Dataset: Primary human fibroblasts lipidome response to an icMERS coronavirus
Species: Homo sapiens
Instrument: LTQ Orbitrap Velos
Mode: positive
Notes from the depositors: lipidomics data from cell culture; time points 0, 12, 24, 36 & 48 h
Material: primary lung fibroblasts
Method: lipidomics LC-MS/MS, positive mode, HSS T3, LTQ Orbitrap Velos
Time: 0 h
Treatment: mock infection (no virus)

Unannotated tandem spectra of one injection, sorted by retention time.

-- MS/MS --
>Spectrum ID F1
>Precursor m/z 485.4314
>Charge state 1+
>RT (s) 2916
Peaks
    469.4890,46
    467.5522,999
    466.4638,144
    453.7922,93
    449.4713,200
    443.0381,41
    441.6840,68
    440.4582,47
    430.4262,50
    429.3861,367
    427.3420,262
    426.4078,44
    425.4340,127
    424.6592,47
    415.2253,44
    411.4106,133
    401.4372,104
    395.4564,108
    393.4565,44
    368.3780,76
    365.4470,56
    363.4271,68
    359.2711,52
    353.3439,46
    343.2858,64
    330.3031,91
    329.3941,61
    282.3504,64
    275.2731,42
    271.2572,55
    243.1619,103
    233.0815,153
    223.2614,51
    163.1800,77
    149.1038,121
    123.1568,60

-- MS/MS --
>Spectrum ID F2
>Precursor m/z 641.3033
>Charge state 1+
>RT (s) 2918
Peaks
    624.6573,183
    623.5815,999
    613.5708,52
    609.5499,51
    598.7834,81
    598.0161,101
    596.6352,386
    595.5879,71
    585.4874,593
    583.6461,124
    581.5239,87
    565.5117,72
    559.5538,46
    543.1213,48
    539.6582,46
    527.6039,55
    517.5208,896
    514.9720,48
    500.5949,85
    495.5510,96
    433.0940,45
    427.4210,80
    407.6980,51
    389.4139,102
    381.3287,63
    355.4398,346
    353.3829,392
    337.9173,45
    309.2035,72
    283.2863,73
    270.2737,101
    269.2633,40
    255.2377,50
    225.1947,42
    213.1458,59
    203.1886,39

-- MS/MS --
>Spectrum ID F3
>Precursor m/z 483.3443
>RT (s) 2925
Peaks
    466.4243,999
    465.4710,811
    464.4539,126
    438.3167,162
    437.3385,76
    428.2520,113
    427.1806,387
    423.3869,264
    406.9195,89
    370.9015,74
    344.3451,203
    343.2668,427
    330.2729,75
    329.3389,323

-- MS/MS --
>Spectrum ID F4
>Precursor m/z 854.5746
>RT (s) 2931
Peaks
    781.2419,40
    767.4591,999
    601.4477,42
    559.1384,43
    351.7408,37
    343.0033,40
    323.0954,38
    257.8556,35
    202.8543,39
    193.8535,40
    185.0770,88
    184.0733,848
    157.8042,41

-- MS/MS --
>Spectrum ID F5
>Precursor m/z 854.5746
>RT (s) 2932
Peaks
    839.7642,13
    837.6752,41
    836.8160,200
    826.6060,20
    820.8546,13
    819.1241,16
    810.7907,24
    801.4456,16
    798.3321,30
    796.7328,65
    795.5859,90
    794.1343,53
    769.7788,44
    768.7106,102
    767.5936,999
    764.5874,16
    757.0271,19
    734.7253,49
    698.7499,14
    691.9553,17
    669.7513,22
    625.6976,17
    598.4136,20
    585.7767,16
    576.3469,13
    571.4982,18
    564.3479,14
    563.5874,22
    532.5934,16
    515.3295,20
    483.0515,39
    457.2470,19
    296.8622,15
    255.2879,17
    185.1163,15
    184.0575,54

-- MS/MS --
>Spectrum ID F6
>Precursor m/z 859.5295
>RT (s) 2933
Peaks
    674.7645,13
    617.6379,40
    603.4425,11
    599.5880,365
    577.6073,417
    469.4045,27
    413.3355,18
    283.8284,12
    283.0017,999
    265.0054,23
    203.0065,17

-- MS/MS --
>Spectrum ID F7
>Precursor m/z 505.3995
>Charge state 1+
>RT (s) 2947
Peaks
    497.2927,307
    488.5922,201
    487.5341,999
    486.7259,41
    477.9221,42
    473.5006,79
    463.4408,77
    460.5544,118
    449.4785,76
    447.5473,267
    445.4160,445
    443.4890,49
    441.4486,30
    432.2387,30
    429.4476,43
    419.8468,35
    417.4651,50
    397.1754,32
    389.7436,39
    377.3808,182
    373.4514,34
    370.7586,33
    343.3181,43
    321.2287,33
    319.3732,36
    301.1608,31
    297.2749,43
    277.2682,34
    267.3142,29
    253.1657,34
    241.2427,28
    223.1544,35
    181.1827,46
    132.1111,59
    130.1380,61
    123.1022,34

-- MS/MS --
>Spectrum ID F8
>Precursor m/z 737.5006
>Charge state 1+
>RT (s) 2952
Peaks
    727.6390,39
    720.7134,95
    719.6791,248
    692.6520,49
    691.8488,117
    681.5913,45
    679.6337,341
    678.5839,106
    677.3589,124
    661.6328,191
    660.2623,65
    643.6492,38
    639.4509,182
    631.5228,52
    613.8489,62
    596.5753,999
    595.7334,85
    594.5036,65
    591.6855,78
    572.2012,95
    552.6413,63
    547.7073,83
    537.5312,91
    535.5903,55
    503.3506,39
    482.3565,56
    481.2261,45
    439.3610,41
    437.5115,46
    413.4351,44
    405.3549,45
    354.4155,40
    333.3655,37
    186.0980,64
    184.0381,302
    177.0100,52

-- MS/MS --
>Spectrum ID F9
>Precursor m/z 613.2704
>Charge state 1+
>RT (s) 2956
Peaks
    596.3150,999
    595.6545,310
    594.9341,147
    593.7086,25
    585.6381,18
    577.6357,15
    568.6557,32
    567.6791,19
    557.2025,63
    555.5210,61
    553.3951,36
    528.4738,31
    526.6044,13
    508.5327,26
    496.7141,13
    489.1112,21
    482.6824,31
    479.4686,23
    469.4286,16
    462.4282,13
    459.4307,16
    433.3940,14
    419.4623,22
    402.8855,16
    384.4094,26
    359.6696,23
    358.2479,46
    357.1051,35
    355.2357,35
    340.0257,217
    327.3569,151
    310.3610,15
    269.3020,18
    239.1873,345
    201.1321,14
    171.1765,14

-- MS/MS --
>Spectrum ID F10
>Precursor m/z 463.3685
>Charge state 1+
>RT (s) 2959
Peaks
    446.3020,420
    445.4375,902
    427.5240,93
    403.3897,140
    376.3723,61
    352.3323,55
    351.3192,999
    333.2731,153
    323.2868,174
    322.3839,108
    321.3700,40
    309.2562,269
    308.2748,261
    307.1433,60
    305.2837,480
    304.2413,308
    303.2651,156
    295.1650,81
    291.1884,457
    290.2879,469
    289.3319,208
    211.0811,234
    193.1129,131
    183.0630,72
    165.1284,232
    157.1877,46
    156.1856,269
    155.0306,232
    153.1245,42
    151.1380,56
    150.1173,45
    143.1655,85
    142.1066,445
    141.1007,419
    113.1413,41
    83.0890,42

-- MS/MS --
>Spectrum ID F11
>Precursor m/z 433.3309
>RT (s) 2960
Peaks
    416.3242,146
    415.4054,635
    405.4792,35
    403.0273,29
    391.4141,43
    389.4456,33
    388.4018,28
    375.4341,127
    374.1243,30
    373.4185,113
    335.3658,27
    331.3944,35
    323.0196,206
    321.9547,39
    320.9352,332
    319.1808,67
    307.3097,279
    303.1230,40
    293.1914,339
    289.1133,999
    287.7646,37
    275.0909,962
    211.0310,42
    191.1466,49
    149.0518,251
    141.0566,704
    137.0826,30
    127.0618,719
    125.0746,55
    123.1389,52
    118.1122,40
    112.9954,27
    99.0723,196
    95.0674,57
    85.0775,328
    83.0487,45

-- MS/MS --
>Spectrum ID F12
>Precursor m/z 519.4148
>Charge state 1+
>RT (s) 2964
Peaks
    510.8745,73
    502.5403,62
    501.5361,999
    489.5985,39
    488.6570,18
    487.4923,45
    484.4701,18
    483.5645,55
    474.4122,36
    473.5705,39
    463.5138,36
    461.5233,93
    459.5400,74
    457.7921,18
    446.4733,17
    443.7803,23
    430.0021,18
    407.2638,22
    405.4896,28
    402.4100,14
    393.3882,64
    375.3734,14
    367.2797,15
    311.2482,18
    295.2702,37
    281.2666,26
    280.3282,28
    279.2955,22
    275.1335,23
    267.2920,15
    263.2887,65
    251.2835,20
    219.0315,16
    195.0815,20
    193.1734,19
    151.1308,16

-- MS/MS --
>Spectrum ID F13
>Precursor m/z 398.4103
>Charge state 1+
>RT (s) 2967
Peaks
    380.3867,647
    368.3882,999
    342.2171,231
    209.9024,245
    142.8128,247
    123.0486,229

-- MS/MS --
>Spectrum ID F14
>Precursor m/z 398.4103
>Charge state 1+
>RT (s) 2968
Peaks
    390.3314,57
    381.4683,356
    375.1380,33
    368.4195,337
    363.3685,38
    355.1943,76
    353.4314,109
    352.6873,126
    340.3581,50
    338.3412,74
    337.3066,69
    334.2535,47
    327.2849,41
    325.2030,71
    310.2106,45
    309.3751,31
    308.2361,25
    305.3221,51
    299.9564,37
    299.1706,999
    298.2060,30
    287.2724,29
    256.9558,32
    255.2148,36
    246.2526,48
    233.2354,74
    230.2867,28
    225.0525,71
    216.9502,37
    169.1965,27
    156.1405,36
    139.1781,25
    129.1689,27
    123.1013,39
    111.1017,43
    95.0261,27

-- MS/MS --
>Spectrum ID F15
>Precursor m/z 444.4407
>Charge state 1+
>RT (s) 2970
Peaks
    429.2528,112
    427.4530,380
    426.4438,363
    419.1577,39
    401.3322,28
    399.3506,41
    391.4444,27
    388.4564,25
    386.4579,58
    385.3081,35
    384.3549,34
    379.4538,35
    370.4391,32
    359.6786,28
    325.2946,36
    323.3866,21
    245.2657,20
    228.2448,24
    193.2151,45
    191.1911,37
    177.1504,22
    169.1574,23
    165.0618,36
    163.1723,20
    151.0713,28
    141.1521,22
    139.1294,45
    137.1298,68
    127.1077,39
    125.0964,50
    123.1406,53
    121.0163,20
    115.0293,999
    113.1190,62
    109.1132,74
    97.0860,79

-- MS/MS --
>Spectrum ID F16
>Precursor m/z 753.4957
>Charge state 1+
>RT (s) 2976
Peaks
    736.7455,170
    735.7818,382
    734.9457,114
    724.6428,82
    718.1717,225
    706.6870,292
    695.6927,366
    694.6299,999
    693.5424,342
    690.9074,86
    678.5565,61
    677.5803,151
    664.7307,84
    655.7052,165
    651.0797,69
    647.9332,92
    629.0800,66
    627.7354,85
    621.4910,86
    615.6555,110
    587.7187,60
    580.7385,56
    570.6013,75
    533.6858,72
    503.8915,160
    493.6537,137
    487.5602,65
    448.8723,67
    397.3300,64
    392.3727,78
    379.4606,130
    339.9889,56
    339.2767,58
    241.1984,56
    195.0593,87
    184.0649,402

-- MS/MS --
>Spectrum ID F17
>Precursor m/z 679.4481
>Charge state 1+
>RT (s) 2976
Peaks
    567.3224,30
    549.3135,15
    511.2607,148
    495.2659,38
    493.2510,40
    455.1981,32
    439.2029,83
    437.1866,17
    383.1405,27
    185.0768,151
    184.0734,999
    124.9997,54

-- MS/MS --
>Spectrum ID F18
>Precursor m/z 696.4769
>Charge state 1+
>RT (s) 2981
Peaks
    679.4985,999
    648.5980,118
    640.4803,133
    639.5253,19
    584.4014,17

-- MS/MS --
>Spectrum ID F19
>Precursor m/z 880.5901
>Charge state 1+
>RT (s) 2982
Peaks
    837.1260,63
    793.4714,218
    629.0482,54
    593.7809,67
    576.9716,52
    563.9402,50
    460.2202,49
    417.9413,54
    311.9276,51
    286.9898,76
    259.2178,49
    185.0766,127
    184.0733,999
    183.9055,43
    167.9777,44
    151.1515,46
    117.0736,55
    96.9369,47
    96.0270,44

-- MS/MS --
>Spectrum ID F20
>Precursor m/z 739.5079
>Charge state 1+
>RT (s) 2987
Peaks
    725.2667,57
    722.5494,365
    721.7565,261
    695.6630,92
    683.8487,29
    681.7340,110
    680.6255,778
    679.5578,462
    676.5939,89
    663.5787,23
    641.5890,215
    639.5233,54
    625.6136,26
    615.7784,56
    608.7571,46
    598.7578,138
    596.6935,25
    593.6932,29
    592.7797,34
    568.6120,82
    565.7398,63
    556.6255,61
    553.8391,30
    540.5856,33
    521.5269,24
    504.3502,50
    503.2629,74
    475.5229,53
    427.2818,34
    418.6677,85
    392.3610,25
    303.3225,22
    234.1184,22
    203.1019,51
    185.0359,205
    183.9585,999

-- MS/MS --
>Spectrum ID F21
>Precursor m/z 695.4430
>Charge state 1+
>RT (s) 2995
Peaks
    688.1377,44
    672.1114,48
    647.4224,402
    639.3799,81
    633.3920,49
    591.3592,952
    583.3027,73
    555.3315,54
    535.2967,956
    531.5035,46
    509.2456,129
    499.2643,125
    479.2319,188
    475.3039,62
    453.1819,59
    441.3880,53
    440.0648,45
    429.7253,50
    419.2341,401
    363.1716,999
    346.0001,45
    307.1101,139
    235.2820,42
    221.1535,489
    193.1584,110
    193.0502,51
    184.0728,101
    146.9814,46
    98.1164,47

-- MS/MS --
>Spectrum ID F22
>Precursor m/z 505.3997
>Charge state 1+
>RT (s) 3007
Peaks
    497.2181,141
    496.3187,28
    488.5419,300
    487.5483,999
    479.0384,22
    477.8344,50
    473.5247,57
    470.5483,21
    469.4955,110
    463.7326,40
    449.5334,26
    447.4966,119
    445.5359,135
    439.5342,40
    421.2442,32
    419.4550,27
    403.4718,29
    391.4403,22
    379.4235,72
    373.4101,25
    343.1930,22
    337.3578,22
    323.3562,28
    267.2682,24
    244.1418,24
    239.2721,21
    237.2593,29
    208.1014,26
    195.1921,28
    181.2295,20
    157.1866,20
    137.0959,31
    132.0405,25
    130.1428,32
    125.0724,23
    123.0174,25

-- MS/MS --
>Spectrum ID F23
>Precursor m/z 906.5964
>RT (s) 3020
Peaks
    889.8860,316
    889.0568,551
    887.9403,106
    860.5662,66
    854.9593,62
    848.7162,375
    847.6238,111
    846.9827,62
    845.9830,54
    843.8289,98
    826.0455,59
    797.5790,51
    789.6930,56
    752.9532,66
    705.8242,77
    695.3096,55
    675.4415,154
    651.9446,60
    649.7730,142
    647.7062,54
    642.6572,68
    629.7027,61
    627.7292,999
    584.1090,74
    517.8405,53
    483.2891,62
    478.7822,82
    469.5307,87
    460.3537,109
    429.1617,216
    356.1458,66
    355.1978,118
    344.3938,60
    341.2657,287
    287.0866,116
    269.2643,86

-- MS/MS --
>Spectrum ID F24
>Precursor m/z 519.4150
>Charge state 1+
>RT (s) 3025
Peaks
    511.3187,38
    501.5378,999
    499.5988,25
    491.7039,30
    485.5565,81
    474.5004,97
    473.6682,45
    463.3238,78
    461.4931,115
    460.4946,29
    455.4346,26
    449.5499,23
    425.0768,23
    417.8371,24
    397.1234,21
    393.4543,36
    391.3544,24
    376.3894,22
    371.4377,20
    357.8074,24
    309.3010,47
    308.1610,24
    292.1986,31
    281.2905,39
    265.2846,18
    236.2398,20
    235.2169,20
    233.0790,28
    209.1822,35
    191.1407,24
    185.1147,19
    179.1325,52
    165.1863,19
    148.9921,59
    123.0411,37
    120.9980,45

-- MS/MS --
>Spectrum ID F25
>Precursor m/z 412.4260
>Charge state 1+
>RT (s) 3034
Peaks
    403.8081,12
    394.4505,999
    380.3715,33
    371.3372,11
    369.4370,26
    367.3722,23
    313.1819,11
    301.1736,219
    300.3583,185
    286.3226,18
    282.3015,25
    270.2832,10
    245.1815,11
    151.1526,13
    125.1395,14

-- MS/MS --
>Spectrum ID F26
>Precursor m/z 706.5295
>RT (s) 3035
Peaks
    689.7191,14
    688.7224,39
    648.6882,13
    643.7303,11
    608.4415,20
    607.4556,10
    552.4052,17
    496.4363,10
    340.0850,49
    185.9572,111
    184.9891,265
    183.9926,999

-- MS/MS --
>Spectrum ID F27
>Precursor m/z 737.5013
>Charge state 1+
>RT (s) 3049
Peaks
    675.9469,12
    672.9260,11
    661.4366,74
    650.2537,14
    639.4399,999
    605.3723,84
    578.5328,17
    554.4941,34
    552.5093,30
    549.3060,27
    525.1628,14
    521.1921,15
    473.1724,28
    445.7344,13
    401.2068,16
    371.7992,13
    345.1862,60
    327.1744,153
    317.1512,13
    312.7120,12
    299.1421,47
    252.7383,14
    189.8902,12
    185.0758,32
    184.0733,182

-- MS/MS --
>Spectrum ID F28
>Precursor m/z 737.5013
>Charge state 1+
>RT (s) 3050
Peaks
    719.7222,34
    718.6521,10
    679.5620,337
    678.6288,67
    677.5862,11
    663.2603,13
    640.2570,40
    639.5193,999
    596.5814,10
    578.6523,11
    552.5512,284
    551.5201,29
    499.1739,13
    481.2365,47
    345.2192,10
    184.0217,39

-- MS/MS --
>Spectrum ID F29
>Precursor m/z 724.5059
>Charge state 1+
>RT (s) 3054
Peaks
    679.4469,48
    665.4725,11
    664.4691,11
    661.4376,679
    623.3855,29
    607.3903,38
    605.3748,999
    567.3259,21
    551.3292,66
    549.3122,554
    541.4774,48
    540.4734,35
    495.2648,62
    493.2504,70
    184.0731,56
    146.9818,15

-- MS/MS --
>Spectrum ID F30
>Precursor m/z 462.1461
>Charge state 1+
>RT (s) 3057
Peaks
    436.4039,25
    430.0894,293
    360.0287,999
    359.0291,376
    342.0182,978
    341.0181,354
    260.1802,28
    226.0444,41
    224.0639,38
    214.2363,29
    178.8262,27
    167.0547,58
    150.0434,68
    149.0448,319
    147.0656,44
    98.9781,34

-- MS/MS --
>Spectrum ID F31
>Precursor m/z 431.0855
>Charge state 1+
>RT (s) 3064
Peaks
    360.9954,226
    360.0332,75
    359.0225,47
    344.9331,11
    343.0179,999
    342.0509,370
    341.0541,216
    320.9677,12

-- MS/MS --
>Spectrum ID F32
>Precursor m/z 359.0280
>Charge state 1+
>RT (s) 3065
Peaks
    275.2691,952
    262.7097,849
    190.0046,842
    159.9704,968
    149.1321,999
    122.9281,819

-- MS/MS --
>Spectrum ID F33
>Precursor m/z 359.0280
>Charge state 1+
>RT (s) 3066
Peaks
    342.3860,200
    341.3777,999
    340.3945,118
    339.0372,95
    331.3846,63
    323.9977,77
    323.2756,82
    313.7076,71
    311.3649,79
    303.3048,205
    302.2915,123
    301.3443,125
    299.3387,188
    289.2184,61
    285.2852,311
    282.9859,79
    259.1462,193
    250.1355,92
    249.2732,189
    246.2331,128
    232.2128,114
    225.2413,192
    205.1700,106
    185.1144,82
    179.0254,104
    168.1938,57
    163.1920,168
    153.9238,112
    151.1882,110
    135.1579,114
    121.1167,76
    119.0807,104
    109.1033,218
    99.0558,180
    97.1144,82
    95.0952,154

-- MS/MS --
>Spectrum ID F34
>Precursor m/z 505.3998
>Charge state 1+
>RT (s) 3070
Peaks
    496.7811,249
    491.0064,72
    489.8589,86
    488.4656,999
    486.9266,508
    477.3767,73
    475.5063,104
    473.6653,84
    472.2210,85
    463.5543,357
    460.5445,260
    449.6851,558
    447.4738,634
    444.4782,120
    435.4998,88
    431.3954,146
    429.5258,192
    418.3859,140
    417.6555,247
    391.3992,111
    387.4106,109
    365.4401,162
    355.3255,145
    348.4261,203
    333.2556,90
    323.2752,122
    265.3279,273
    253.0506,67
    252.1032,77
    251.1431,75
    242.2470,81
    177.0871,101
    147.1050,121
    136.9514,107
    132.1723,75
    123.0605,80

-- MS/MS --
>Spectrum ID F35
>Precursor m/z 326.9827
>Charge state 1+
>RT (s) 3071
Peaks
    326.9845,999
    310.9622,11

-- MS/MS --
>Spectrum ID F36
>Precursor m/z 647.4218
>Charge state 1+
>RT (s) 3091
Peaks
    647.4226,859
    591.3601,999
    535.2975,545
    479.2350,67

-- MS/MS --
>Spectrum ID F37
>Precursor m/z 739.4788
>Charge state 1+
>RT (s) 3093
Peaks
    647.4227,170
    645.0419,26
    641.4402,999
    598.4915,481
    597.4882,40
    591.3531,55
    564.9677,22
    535.2937,24
    422.8011,22
    351.7416,23
    347.1875,40
    329.1726,82
    327.9307,29
    327.8015,24
    312.2617,185
    311.2582,273
    301.1418,80
    296.0231,24
    271.1592,25
    238.2249,30
    237.2218,35
    203.1791,77
    185.0767,57
    184.0734,685
    147.1180,27
    129.9481,23
    122.0569,23
    121.1008,45
    119.1482,24
    119.0849,37
    109.1021,34
    105.0705,30
    95.0850,38
    93.0692,32
    91.0543,24

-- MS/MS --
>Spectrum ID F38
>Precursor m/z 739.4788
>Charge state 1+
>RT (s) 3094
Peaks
    722.4749,106
    721.8064,36
    681.5906,11
    680.6197,36
    679.7101,44
    663.5821,33
    647.6210,87
    641.6309,294
    599.6479,19
    598.6133,999
    597.7610,113
    311.3019,14
    184.0820,40

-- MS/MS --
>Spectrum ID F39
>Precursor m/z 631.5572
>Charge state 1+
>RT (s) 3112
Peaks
    614.6426,193
    613.6093,532
    612.6201,117
    575.6984,98
    574.6786,117
    573.6723,179
    557.6768,147
    556.6667,142
    538.6375,121
    347.2734,361
    346.2999,999
    345.2888,633
    343.4113,102
    342.4170,240
    328.2684,111
    290.2551,107
    289.2249,164
    272.2039,137
    271.1997,217
    268.2479,116
    267.2780,185
    249.2718,104
    216.2104,90
    215.1598,99
    212.1147,120
    201.1269,152
    190.1476,102
    189.1864,88
    187.1756,97
    175.1537,143
    173.0643,103
    163.1164,97
    147.0667,85
    145.1036,109
    137.0829,89
    130.9353,98

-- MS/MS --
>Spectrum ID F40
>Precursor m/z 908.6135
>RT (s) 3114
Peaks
    891.8530,164
    891.2322,336
    889.9781,139
    879.5870,86
    850.9698,98
    850.3011,188
    848.8526,70
    845.7584,64
    832.7756,115
    821.8671,141
    810.7599,137
    791.2743,73
    761.6415,73
    746.7318,75
    738.8557,58
    726.8076,84
    725.6484,64
    683.5056,67
    673.5338,71
    669.8463,72
    649.7460,999
    639.5276,65
    638.6614,101
    629.5826,88
    627.7271,71
    619.6279,59
    603.5807,391
    577.6568,96
    551.2561,64
    436.3333,81
    366.2738,59
    341.3343,70
    311.2501,57
    287.0246,210
    283.0712,323
    262.0588,124
